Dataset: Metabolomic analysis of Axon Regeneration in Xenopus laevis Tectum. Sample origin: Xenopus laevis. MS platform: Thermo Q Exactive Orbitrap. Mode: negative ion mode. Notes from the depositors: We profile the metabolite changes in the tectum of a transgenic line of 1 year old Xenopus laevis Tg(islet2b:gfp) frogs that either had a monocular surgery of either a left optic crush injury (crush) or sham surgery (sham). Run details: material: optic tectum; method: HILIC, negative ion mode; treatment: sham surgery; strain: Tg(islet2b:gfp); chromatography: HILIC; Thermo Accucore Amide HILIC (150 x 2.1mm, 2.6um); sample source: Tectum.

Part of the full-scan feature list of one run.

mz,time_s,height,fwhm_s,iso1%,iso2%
234.8198,4,4.6e5,5,-,-
157.9001,4,1.6e5,5,-,-
298.7337,4,1.6e5,5,-,-
235.8200,4,1.2e5,5,-,-
99.9245,5,2.3e5,4,-,-
198.8079,5,1.9e5,7,-,-
319.0187,7,3.6e4,5,-,-
190.9279,8,3.8e5,9,-,-
993.5663,8,3.7e4,9,-,-
158.0715,9,3.3e4,25,-,-
172.0911,10,3.9e5,22,-,-
172.0834,10,3.9e5,12,-,-
137.8908,10,2.8e5,8,-,-
99.9245,10,2.4e5,4,-,-
156.0558,10,1.5e5,6,-,-
391.1893,10,1.2e5,19,-,-
236.8168,10,1.1e5,13,-,-
144.9184,10,6.0e4,17,-,-
171.8598,10,5.2e4,14,-,-
236.0870,10,5.0e4,9,-,-
319.0227,10,4.2e4,10,-,-
381.1604,10,3.8e4,38,-,-
194.0665,11,3.9e4,74,-,-
172.0837,12,4.3e5,15,-,-
169.8344,12,7.3e4,25,-,-
87.7205,12,4.3e4,10,-,-
198.8393,12,3.8e4,14,-,-
141.9847,12,3.3e4,6,-,-
91.0116,13,7.3e4,12,-,-
91.0052,14,1.7e5,4,-,-
173.0847,15,4.9e5,8,-,-
135.0749,15,1.7e5,3,-,-
196.8423,15,5.4e4,17,-,-
132.8992,16,3.6e5,14,-,-
99.9245,16,2.2e5,13,-,-
160.8410,16,1.3e5,14,-,-
293.7415,16,8.6e4,17,-,-
272.7939,16,4.0e4,17,-,-
118.9258,17,1.3e5,10,-,-
144.9189,17,6.9e4,7,-,-
118.9314,17,3.6e4,8,-,-
182.8995,17,3.4e4,31,-,-
140.9851,18,3.3e5,12,-,-
103.0137,18,6.3e4,21,-,-
82.9706,21,2.8e5,5,-,-
136.9088,22,4.6e4,16,-,-
182.8961,22,4.0e4,28,-,-
172.0643,23,5.1e4,17,-,-
172.0837,25,3.7e5,17,-,-
139.0010,25,1.6e5,9,-,-
156.0558,25,1.5e5,20,-,-
82.9529,25,1.0e5,19,-,-
91.0116,25,7.9e4,7,-,-
309.9874,25,6.0e4,22,-,-
173.8952,25,5.9e4,7,-,-
118.9317,25,3.5e4,9,-,-
295.7362,26,7.4e5,8,15,-
299.7305,26,5.0e5,8,-,-
132.8992,26,4.3e5,14,-,-
234.8198,26,3.9e5,6,-,-
137.8909,26,2.9e5,14,-,-
307.9902,26,2.0e5,8,-,-
162.8380,26,1.5e5,13,-,-
160.8410,26,1.4e5,12,-,-
144.9255,26,1.1e5,7,-,-
343.8859,26,1.0e5,8,-,-
315.8546,26,8.7e4,8,29,81
173.0937,26,8.6e4,45,-,-
235.8200,26,7.4e4,5,-,-
336.0781,26,7.1e4,5,-,-
345.8830,26,6.7e4,8,-,-
172.0619,26,5.6e4,5,-,-
255.7911,26,4.0e4,7,-,-
319.0189,26,3.8e4,5,-,-
312.8364,26,3.6e4,6,-,-
346.1870,26,3.4e4,18,-,-
150.0664,28,8.0e4,53,-,-
228.9940,29,4.0e4,13,-,-
117.9276,30,3.8e5,6,-,-
190.9279,31,2.7e5,16,-,-
139.0010,32,1.4e5,5,-,-
352.0730,32,1.2e5,4,-,-
162.8379,32,1.1e5,6,-,-
178.9766,32,9.1e4,5,-,-
142.9281,33,7.0e5,13,-,-
172.0836,33,4.2e5,18,-,-
146.9209,33,4.1e5,12,-,-
386.0750,33,8.2e4,14,-,-
134.9208,33,4.4e4,18,-,-
172.0911,34,3.8e5,23,-,-
174.0942,34,2.1e5,6,-,-
100.9322,34,1.1e5,14,-,-
91.0115,34,9.7e4,5,-,-
162.8380,35,1.4e5,6,-,-
160.8411,35,1.2e5,7,-,-
118.9257,35,1.1e5,6,-,-
144.9256,35,9.0e4,13,-,-
87.7240,35,3.3e4,20,-,-
170.8701,36,3.8e4,9,-,-
140.9851,37,4.3e5,24,-,-
132.9533,38,3.6e4,35,-,-
225.8971,38,3.6e4,24,-,-
202.8817,38,3.3e4,7,-,-
135.8938,39,5.0e5,5,-,-
172.0838,39,3.8e5,16,-,-
137.8908,39,2.0e5,12,-,-
135.0302,39,1.5e5,31,-,-
82.9529,39,1.1e5,6,-,-
156.0558,40,1.4e5,7,-,-
144.9265,40,4.7e4,17,-,-
167.8360,41,6.6e5,7,-,-
146.9650,41,1.3e5,5,-,-
162.8415,41,3.5e4,18,-,-
169.8628,42,1.3e5,7,-,-
172.1096,42,4.5e4,17,-,-
121.9430,42,3.5e4,32,-,-
91.0113,44,8.4e4,15,-,-
172.0911,46,3.9e5,27,7,-
82.9707,46,3.0e5,35,-,-
162.8381,46,2.8e5,8,-,-
135.0748,46,1.4e5,16,-,-
150.8886,46,1.1e5,9,-,-
172.0641,46,5.8e4,12,-,-
144.9257,46,5.3e4,12,-,-
190.9279,47,2.2e5,10,-,-
500.3287,48,4.0e4,6,-,-
209.0563,49,6.6e5,5,-,-
196.8109,49,2.9e5,13,-,-
171.8598,49,2.8e5,26,-,-
140.9851,49,2.6e5,5,-,-
102.9556,49,1.1e5,12,-,-
264.0087,49,1.1e5,21,-,-
610.5426,49,9.1e4,15,-,-
164.8384,49,8.0e4,8,-,-
174.8389,49,7.8e4,13,-,-
195.9055,49,5.7e4,12,-,-
329.2401,49,5.2e4,19,-,-
582.5109,49,4.7e4,20,-,-
328.8501,49,4.4e4,22,-,-
172.1475,49,3.6e4,8,-,-
82.9529,50,1.7e5,7,-,-
255.7911,50,1.5e5,12,-,-
91.0255,50,8.0e4,7,-,-
269.7891,50,7.1e4,20,-,-
134.8890,50,3.9e4,17,-,-
190.9279,51,1.9e5,7,-,-
90.9937,51,1.3e5,10,-,-
91.0106,51,1.1e5,5,-,-
90.9905,51,4.6e4,15,-,-
256.7912,51,4.4e4,16,-,-
107.9927,51,3.8e4,24,-,-
90.9793,52,4.2e4,9,-,-
91.0259,52,4.2e4,10,-,-
90.9861,52,3.9e4,23,-,-
146.0450,52,3.3e4,76,-,-
328.2367,53,5.1e5,19,-,-
265.1482,53,4.6e5,19,-,-
326.1880,53,4.0e5,18,-,-
194.9054,53,3.9e5,5,-,-
373.2388,53,3.5e5,19,27,-
132.8668,53,3.4e5,5,-,-
349.2387,53,2.3e5,15,-,-
340.2035,53,1.9e5,17,-,-
187.0414,53,1.3e5,19,-,-
159.8444,53,1.1e5,15,-,-
161.8414,53,1.1e5,14,-,-
162.8416,53,1.0e5,19,-,-
221.9027,53,7.5e4,21,-,-
600.5136,53,6.8e4,15,-,-
293.0870,53,6.7e4,18,-,-
313.0788,53,6.6e4,8,-,-
122.9746,53,6.3e4,28,-,-
473.2831,53,6.1e4,14,-,-
254.7942,53,5.9e4,19,-,-
298.3556,53,5.5e4,6,-,-
165.0401,53,5.0e4,16,-,-
153.8703,53,4.8e4,21,-,-
186.0450,53,4.7e4,13,-,-
175.8254,53,4.3e4,8,-,-
160.0066,53,4.0e4,23,-,-
293.1798,53,3.9e4,23,-,-
488.0750,53,3.6e4,7,-,-
611.5457,53,3.6e4,19,-,-
219.8451,53,3.3e4,10,-,-
142.9281,54,2.5e5,4,-,-
195.8056,54,7.7e4,16,-,-
166.8341,54,3.6e4,20,-,-
197.8156,54,3.3e4,15,-,-
140.9851,56,3.5e5,7,-,-
802.5786,56,1.0e5,20,-,-
789.5289,56,6.2e4,27,-,-
266.1515,56,6.0e4,20,-,-
299.7305,57,4.6e5,7,17,26
235.8200,57,3.0e5,7,-,-
217.8537,57,1.9e5,17,-,-
99.9244,57,1.8e5,10,-,-
298.7337,57,1.4e5,9,-,-
164.8352,57,1.4e5,19,-,-
296.7366,57,1.2e5,12,-,-
293.7417,57,8.4e4,12,-,-
